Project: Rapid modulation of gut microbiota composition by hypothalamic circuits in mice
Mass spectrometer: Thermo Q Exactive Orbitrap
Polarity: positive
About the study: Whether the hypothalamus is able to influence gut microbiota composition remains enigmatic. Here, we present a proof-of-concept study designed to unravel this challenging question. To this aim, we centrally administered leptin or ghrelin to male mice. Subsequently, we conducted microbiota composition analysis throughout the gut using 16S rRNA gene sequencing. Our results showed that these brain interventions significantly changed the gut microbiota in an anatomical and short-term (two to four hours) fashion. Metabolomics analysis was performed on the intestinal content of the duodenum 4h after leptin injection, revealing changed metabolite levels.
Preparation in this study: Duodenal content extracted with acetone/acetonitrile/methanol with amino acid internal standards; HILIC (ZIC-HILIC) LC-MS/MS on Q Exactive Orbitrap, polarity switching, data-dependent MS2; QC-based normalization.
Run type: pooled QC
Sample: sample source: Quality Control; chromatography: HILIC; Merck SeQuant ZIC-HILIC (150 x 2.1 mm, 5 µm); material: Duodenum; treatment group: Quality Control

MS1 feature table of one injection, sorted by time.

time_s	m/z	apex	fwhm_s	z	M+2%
1017	148.1099	4.3e5	13	-	-
1017	129.1022	4.3e5	29	-	-
1017	137.1035	3.9e5	13	-	-
1017	343.2085	3.8e5	16	1	-
1017	187.1805	2.7e5	16	-	-
1017	169.0945	2.6e5	19	-	-
1017	216.2069	2.4e5	13	-	-
1017	260.1715	2.4e5	13	-	-
1017	191.0766	1.9e5	16	-	-
1017	154.1236	1.3e5	13	-	-
1017	247.0374	1.3e5	16	-	-
1017	342.1770	8.7e4	13	-	-
1017	167.0813	7.6e4	39	-	-
1017	312.1774	6.9e4	29	-	-
1017	171.1127	6.8e4	83	-	-
1017	209.1032	3.9e4	19	-	-
1020	84.0808	8.1e5	51	-	-
1020	136.0481	6.9e5	231	1	6
1020	232.1654	6.2e5	13	-	-
1020	386.2394	1.5e5	13	-	-
1020	462.2668	1.5e5	13	-	-
1020	438.2342	1.0e5	13	-	-
1020	183.1127	5.5e4	29	-	-
1020	399.1437	5.2e4	23	-	-
1020	172.1080	4.8e4	125	-	-
1020	228.1705	4.6e4	93	-	-
1020	142.0974	3.3e4	26	-	-
1023	189.1233	2.4e5	23	-	-
1023	173.1284	2.2e5	26	-	-
1023	310.1758	1.5e5	13	-	-
1023	323.1694	9.9e4	13	-	-
1023	120.0947	9.8e4	135	-	-
1023	217.1546	8.5e4	35	-	-
1023	645.3308	7.5e4	13	-	-
1023	231.1702	7.3e4	19	-	-
1023	165.1021	6.3e4	286	-	-
1023	170.0811	5.9e4	109	-	-
1023	136.0426	5.2e4	132	-	-
1023	179.1179	5.0e4	112	-	-
1023	145.0971	4.3e4	64	-	-
1023	172.1331	3.7e4	154	-	-
1023	97.0635	3.4e4	42	-	-
1026	185.1284	1.9e6	16	2	-
1026	246.1810	1.5e6	19	1	-
1026	369.2492	6.6e5	16	1	-
1026	361.2188	1.4e5	13	-	-
1026	506.3011	1.4e5	13	-	-
1026	137.1072	5.5e4	122	-	-
1026	116.0671	3.3e4	22	-	-
1030	205.1546	3.9e5	16	-	-
1030	123.5942	3.2e5	13	-	-
1030	241.1292	2.1e5	13	-	-
1030	290.1819	1.2e5	13	-	-
1030	650.8833	3.4e4	23	-	-
1033	128.0706	1.6e6	45	-	-
1033	122.0844	1.6e6	16	-	-
1033	123.0552	1.3e6	237	-	-
1033	62.0603	1.3e6	186	-	-
1033	257.1241	1.1e6	13	1	-
1033	118.0661	1.0e6	13	-	-
1033	125.0709	8.8e5	13	-	-
1033	72.0809	8.3e5	42	-	-
1033	156.0720	6.6e5	16	-	-
1033	177.1022	6.2e5	16	-	-
1033	176.1134	4.9e5	26	-	-
1033	114.0624	4.5e5	32	-	-
1033	160.0756	4.2e5	13	-	-
1033	70.0653	3.4e5	51	-	-
1033	329.1928	3.1e5	16	-	-
1033	76.0757	2.9e5	728	-	-
1033	130.0974	2.2e5	13	-	-
1033	89.0709	2.2e5	488	-	-
1033	75.0571	2.2e5	13	-	-
1033	475.2412	1.8e5	16	-	-
1033	164.0917	1.8e5	26	-	-
1033	279.1060	1.8e5	13	-	-
1033	131.1179	1.6e5	208	-	-
1033	146.1175	1.6e5	228	-	-
1033	352.2959	1.4e5	388	-	-
1033	180.0867	1.2e5	13	-	-
1033	206.0552	1.1e5	116	-	-
1033	130.1226	1.1e5	147	-	-
1033	137.0709	8.4e4	39	-	-
1033	430.2655	7.5e4	13	-	-
1033	147.0846	6.7e4	61	-	-
1033	121.0760	6.6e4	71	-	-
1033	87.0440	6.2e4	26	-	-
1033	425.3366	6.1e4	48	-	-
1033	87.0553	6.0e4	241	-	-
1033	90.0778	5.6e4	32	-	-
1033	158.0811	4.7e4	51	-	-
1033	172.0967	3.9e4	35	-	-
1033	148.0869	3.4e4	61	-	-
1033	168.0654	3.4e4	215	-	-
1036	345.2128	2.6e5	19	-	-
1036	114.0985	1.6e5	51	-	-
1036	103.0865	1.4e5	385	-	-
1036	187.1441	1.1e5	19	-	-
1036	177.0610	7.4e4	13	-	-
1036	140.0705	7.3e4	680	-	-
